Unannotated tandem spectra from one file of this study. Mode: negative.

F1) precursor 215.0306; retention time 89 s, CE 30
tall (over 50%):
126.946

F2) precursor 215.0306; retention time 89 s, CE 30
tall (over 50%):
126.946

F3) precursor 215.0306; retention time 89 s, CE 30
tall (over 50%):
71.012 126.946

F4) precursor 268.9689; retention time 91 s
tall (over 50%):
268.969
medium (10 to 50%):
191.017
short (up to 10%):
192.020

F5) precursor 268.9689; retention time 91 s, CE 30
tall (over 50%):
115.001
medium (10 to 50%):
71.011
short (up to 10%):
96.861

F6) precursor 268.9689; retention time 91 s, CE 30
tall (over 50%):
115.001
medium (10 to 50%):
71.012

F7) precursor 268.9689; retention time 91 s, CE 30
tall (over 50%):
115.001
medium (10 to 50%):
71.011 96.861

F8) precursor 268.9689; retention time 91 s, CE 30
tall (over 50%):
115.001
medium (10 to 50%):
71.012

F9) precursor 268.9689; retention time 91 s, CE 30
tall (over 50%):
115.001
medium (10 to 50%):
71.012

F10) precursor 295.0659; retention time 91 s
tall (over 50%):
173.007 295.066
medium (10 to 50%):
198.963 226.995 268.969
short (up to 10%):
174.009 227.997 228.991 269.972 270.965

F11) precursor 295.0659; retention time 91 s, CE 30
tall (over 50%):
115.001
medium (10 to 50%):
71.012

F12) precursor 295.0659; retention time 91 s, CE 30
tall (over 50%):
115.001
medium (10 to 50%):
71.011 96.860

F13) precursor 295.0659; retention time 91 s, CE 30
tall (over 50%):
115.001
medium (10 to 50%):
71.011

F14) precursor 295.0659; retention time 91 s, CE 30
tall (over 50%):
115.001
medium (10 to 50%):
71.012

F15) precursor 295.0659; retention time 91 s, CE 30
tall (over 50%):
115.001
medium (10 to 50%):
71.011

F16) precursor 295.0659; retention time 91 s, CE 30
tall (over 50%):
115.001
medium (10 to 50%):
96.862

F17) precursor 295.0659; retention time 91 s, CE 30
tall (over 50%):
115.001

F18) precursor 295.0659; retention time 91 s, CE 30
tall (over 50%):
96.858 115.001

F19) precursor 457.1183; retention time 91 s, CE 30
tall (over 50%):
115.001
medium (10 to 50%):
71.011 96.861

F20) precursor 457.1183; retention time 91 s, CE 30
tall (over 50%):
115.001
medium (10 to 50%):
71.012 96.862

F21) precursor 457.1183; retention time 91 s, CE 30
tall (over 50%):
96.858 115.001

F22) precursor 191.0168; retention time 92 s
tall (over 50%):
133.012 173.007
medium (10 to 50%):
191.017
short (up to 10%):
129.016 174.009

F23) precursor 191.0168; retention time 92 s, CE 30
tall (over 50%):
111.006
medium (10 to 50%):
85.027 87.006 102.946 146.896 162.890
short (up to 10%):
99.006 112.985 115.001 146.935

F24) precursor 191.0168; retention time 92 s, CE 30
tall (over 50%):
102.946 111.006
medium (10 to 50%):
85.027 87.006 146.895 146.936 162.890
short (up to 10%):
112.985 154.995 191.017

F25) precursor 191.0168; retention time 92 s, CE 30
tall (over 50%):
102.946 111.006
medium (10 to 50%):
57.033 85.027 87.006 129.016 146.896 146.936 162.890
short (up to 10%):
87.923

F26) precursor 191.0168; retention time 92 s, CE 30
tall (over 50%):
102.946 111.006
medium (10 to 50%):
85.027 87.006 112.985 115.001 129.016 146.895 146.935 162.890

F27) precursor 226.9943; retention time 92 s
tall (over 50%):
133.012 226.995
medium (10 to 50%):
129.016
short (up to 10%):
134.014

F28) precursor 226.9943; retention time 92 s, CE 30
tall (over 50%):
99.006 111.006 112.985
medium (10 to 50%):
57.033 71.011 83.011 85.027 129.016 173.006 180.909

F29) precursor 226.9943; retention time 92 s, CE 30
tall (over 50%):
99.006 112.985
medium (10 to 50%):
57.033 71.012 111.006 129.016 173.006 180.910

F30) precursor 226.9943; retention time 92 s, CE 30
tall (over 50%):
99.006 112.985 180.909
medium (10 to 50%):
111.006 130.981 158.975 173.006

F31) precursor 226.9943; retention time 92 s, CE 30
tall (over 50%):
99.006 112.985
medium (10 to 50%):
111.006 180.909

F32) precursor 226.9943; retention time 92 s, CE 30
tall (over 50%):
99.006 111.006 112.986 130.980 158.975 180.911

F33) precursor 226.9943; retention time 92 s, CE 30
tall (over 50%):
99.006 112.985 158.976 180.910

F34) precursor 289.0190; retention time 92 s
tall (over 50%):
133.012 173.007 226.995 268.969 289.019
medium (10 to 50%):
228.991
short (up to 10%):
129.016 174.009 227.997 269.972

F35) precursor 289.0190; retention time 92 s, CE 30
tall (over 50%):
115.001 142.996
medium (10 to 50%):
71.011 112.985 173.005

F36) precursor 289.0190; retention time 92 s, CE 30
tall (over 50%):
115.001 142.996
medium (10 to 50%):
71.012 96.863 158.976 173.006 174.953

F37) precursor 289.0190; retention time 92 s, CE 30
tall (over 50%):
115.001 142.996
medium (10 to 50%):
71.012 96.862 173.006

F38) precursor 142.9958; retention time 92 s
tall (over 50%):
142.996

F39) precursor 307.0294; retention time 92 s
tall (over 50%):
295.066
medium (10 to 50%):
133.012 191.017 226.995 268.969 289.019 307.030
short (up to 10%):
129.016 228.991 296.068

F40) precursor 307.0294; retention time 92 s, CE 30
tall (over 50%):
96.862 115.001

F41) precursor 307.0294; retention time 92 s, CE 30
tall (over 50%):
115.000

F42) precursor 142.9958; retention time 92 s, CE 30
tall (over 50%):
73.000 96.861

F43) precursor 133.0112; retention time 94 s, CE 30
tall (over 50%):
71.011 115.001
medium (10 to 50%):
72.991 133.011

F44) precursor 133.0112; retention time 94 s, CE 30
tall (over 50%):
71.011 115.001
medium (10 to 50%):
72.991 96.861 133.011

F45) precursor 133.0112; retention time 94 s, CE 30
tall (over 50%):
71.011 115.001
medium (10 to 50%):
96.858 115.918 133.011

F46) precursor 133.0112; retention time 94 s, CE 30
tall (over 50%):
71.012 115.001
medium (10 to 50%):
96.860 115.918

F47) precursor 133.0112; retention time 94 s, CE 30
tall (over 50%):
71.011 115.001
medium (10 to 50%):
133.011

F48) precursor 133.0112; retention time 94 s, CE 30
tall (over 50%):
71.012 115.001
medium (10 to 50%):
133.011

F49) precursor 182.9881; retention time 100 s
tall (over 50%):
182.988

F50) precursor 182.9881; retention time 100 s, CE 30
tall (over 50%):
71.011 115.001
short (up to 10%):
96.861 129.001 136.983 156.996

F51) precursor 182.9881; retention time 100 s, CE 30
tall (over 50%):
71.011 115.001
short (up to 10%):
96.862 129.002 137.022

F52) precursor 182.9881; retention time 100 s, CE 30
tall (over 50%):
71.011 115.001
short (up to 10%):
96.859 129.001 156.996

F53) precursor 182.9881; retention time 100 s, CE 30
tall (over 50%):
71.011 115.001
short (up to 10%):
129.002

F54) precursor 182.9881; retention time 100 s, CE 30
tall (over 50%):
71.011 115.001
medium (10 to 50%):
129.002
short (up to 10%):
96.859 156.996

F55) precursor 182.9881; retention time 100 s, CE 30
tall (over 50%):
71.012 115.001
short (up to 10%):
129.001

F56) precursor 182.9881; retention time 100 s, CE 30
tall (over 50%):
115.001
medium (10 to 50%):
71.011

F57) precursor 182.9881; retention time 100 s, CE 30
tall (over 50%):
71.011 115.001
short (up to 10%):
96.860

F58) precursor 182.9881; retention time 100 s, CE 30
tall (over 50%):
115.001
medium (10 to 50%):
71.011

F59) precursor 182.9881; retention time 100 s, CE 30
tall (over 50%):
71.011 115.001
short (up to 10%):
96.860

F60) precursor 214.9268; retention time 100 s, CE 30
tall (over 50%):
115.918 116.925
medium (10 to 50%):
99.923 100.931 126.946 170.936
short (up to 10%):
72.977 96.860

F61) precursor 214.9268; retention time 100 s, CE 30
tall (over 50%):
115.918 116.926
medium (10 to 50%):
99.923 100.931 126.946 170.936
short (up to 10%):
96.858

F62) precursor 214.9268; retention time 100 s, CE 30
tall (over 50%):
115.918 116.926
medium (10 to 50%):
99.923 100.931 126.946 170.937

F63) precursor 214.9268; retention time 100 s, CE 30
tall (over 50%):
115.918 116.925
medium (10 to 50%):
96.859 99.923 100.931 126.946 170.936

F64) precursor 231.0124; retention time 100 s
tall (over 50%):
182.988 214.927 231.013
short (up to 10%):
183.991 212.932 215.927 216.926

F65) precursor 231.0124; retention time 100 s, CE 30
tall (over 50%):
115.001
medium (10 to 50%):
71.011

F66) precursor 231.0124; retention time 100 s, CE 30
tall (over 50%):
115.001
medium (10 to 50%):
71.011

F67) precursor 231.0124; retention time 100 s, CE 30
tall (over 50%):
115.001
medium (10 to 50%):
71.011
short (up to 10%):
184.972

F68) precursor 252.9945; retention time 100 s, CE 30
tall (over 50%):
115.001
medium (10 to 50%):
71.012
short (up to 10%):
96.860

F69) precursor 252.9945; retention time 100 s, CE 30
tall (over 50%):
115.001
medium (10 to 50%):
71.012

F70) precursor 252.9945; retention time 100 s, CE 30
tall (over 50%):
115.001
medium (10 to 50%):
71.012

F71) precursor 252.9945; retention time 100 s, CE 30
tall (over 50%):
115.001
medium (10 to 50%):
71.012

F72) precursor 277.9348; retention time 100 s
tall (over 50%):
182.988 214.927
medium (10 to 50%):
277.935
short (up to 10%):
183.991 212.932 215.927 216.926

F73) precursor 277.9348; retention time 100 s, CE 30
tall (over 50%):
72.915 96.858

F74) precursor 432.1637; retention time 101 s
tall (over 50%):
432.164

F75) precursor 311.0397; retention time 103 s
tall (over 50%):
311.040
short (up to 10%):
309.060

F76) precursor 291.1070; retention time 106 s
tall (over 50%):
291.107

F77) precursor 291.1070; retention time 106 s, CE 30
tall (over 50%):
59.012 71.011 101.022 116.925 291.107

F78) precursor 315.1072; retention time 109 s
tall (over 50%):
315.107

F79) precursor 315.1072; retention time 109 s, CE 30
tall (over 50%):
59.012 135.042 315.106
medium (10 to 50%):
101.022 268.959

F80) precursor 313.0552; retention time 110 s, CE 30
tall (over 50%):
197.043
medium (10 to 50%):
96.861 198.954

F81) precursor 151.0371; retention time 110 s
tall (over 50%):
151.037
short (up to 10%):
149.042

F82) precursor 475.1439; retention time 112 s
tall (over 50%):
475.145

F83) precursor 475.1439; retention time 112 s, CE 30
tall (over 50%):
96.858

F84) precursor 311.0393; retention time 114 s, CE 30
tall (over 50%):
151.036

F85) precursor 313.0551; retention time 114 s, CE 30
tall (over 50%):
197.043

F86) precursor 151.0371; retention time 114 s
tall (over 50%):
151.037
short (up to 10%):
149.043

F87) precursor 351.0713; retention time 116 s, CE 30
tall (over 50%):
133.026
medium (10 to 50%):
72.339 96.861 177.016

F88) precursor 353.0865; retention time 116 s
tall (over 50%):
353.087
medium (10 to 50%):
351.072

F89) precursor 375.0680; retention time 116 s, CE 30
tall (over 50%):
375.069

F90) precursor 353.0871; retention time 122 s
tall (over 50%):
353.086

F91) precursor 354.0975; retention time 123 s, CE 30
tall (over 50%):
121.026 149.021 177.016
short (up to 10%):
119.010 148.013 176.068 354.095

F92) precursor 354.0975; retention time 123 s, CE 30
tall (over 50%):
121.026 149.021 177.016
short (up to 10%):
96.859

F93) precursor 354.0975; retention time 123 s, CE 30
tall (over 50%):
121.026 149.021 177.016
medium (10 to 50%):
119.011
short (up to 10%):
96.861

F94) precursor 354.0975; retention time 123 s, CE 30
tall (over 50%):
121.027 149.021 177.016
medium (10 to 50%):
96.862

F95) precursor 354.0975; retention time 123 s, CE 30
tall (over 50%):
72.151 96.862

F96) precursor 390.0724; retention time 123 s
tall (over 50%):
354.098
medium (10 to 50%):
355.099
short (up to 10%):
177.016 339.070 356.101 390.072

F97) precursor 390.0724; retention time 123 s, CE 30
tall (over 50%):
177.016

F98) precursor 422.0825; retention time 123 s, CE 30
tall (over 50%):
149.021 177.016

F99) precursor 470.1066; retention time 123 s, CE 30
tall (over 50%):
72.302 96.859

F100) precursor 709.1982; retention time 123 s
tall (over 50%):
354.098
medium (10 to 50%):
355.099
short (up to 10%):
177.016 356.101 390.072 709.198

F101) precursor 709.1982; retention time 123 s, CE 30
tall (over 50%):
96.858 121.027 149.021 177.016

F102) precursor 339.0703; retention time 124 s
tall (over 50%):
339.070

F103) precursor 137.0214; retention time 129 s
tall (over 50%):
137.022

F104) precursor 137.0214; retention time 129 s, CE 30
tall (over 50%):
137.022
short (up to 10%):
109.027

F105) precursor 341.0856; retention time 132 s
tall (over 50%):
337.091
medium (10 to 50%):
338.094 341.086
short (up to 10%):
327.107

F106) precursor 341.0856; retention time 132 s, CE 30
tall (over 50%):
113.022
medium (10 to 50%):
85.027 341.086

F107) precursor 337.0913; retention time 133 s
tall (over 50%):
337.091

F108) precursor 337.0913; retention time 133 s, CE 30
tall (over 50%):
163.037
medium (10 to 50%):
119.047
short (up to 10%):
173.041 191.053 337.091

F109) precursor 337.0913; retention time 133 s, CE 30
tall (over 50%):
163.037
medium (10 to 50%):
96.861 119.047 191.053 337.091

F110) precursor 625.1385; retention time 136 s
tall (over 50%):
625.140

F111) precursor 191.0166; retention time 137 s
tall (over 50%):
191.017

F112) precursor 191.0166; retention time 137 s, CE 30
tall (over 50%):
111.006
medium (10 to 50%):
85.027 87.006 102.946 146.935
short (up to 10%):
146.895 162.891 191.017

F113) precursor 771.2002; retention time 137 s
tall (over 50%):
771.202

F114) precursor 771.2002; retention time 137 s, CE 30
tall (over 50%):
96.861
medium (10 to 50%):
299.017

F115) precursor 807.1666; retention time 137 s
tall (over 50%):
807.166

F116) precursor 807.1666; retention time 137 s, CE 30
tall (over 50%):
96.862

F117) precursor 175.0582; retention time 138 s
tall (over 50%):
175.058

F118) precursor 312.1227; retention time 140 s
tall (over 50%):
312.123
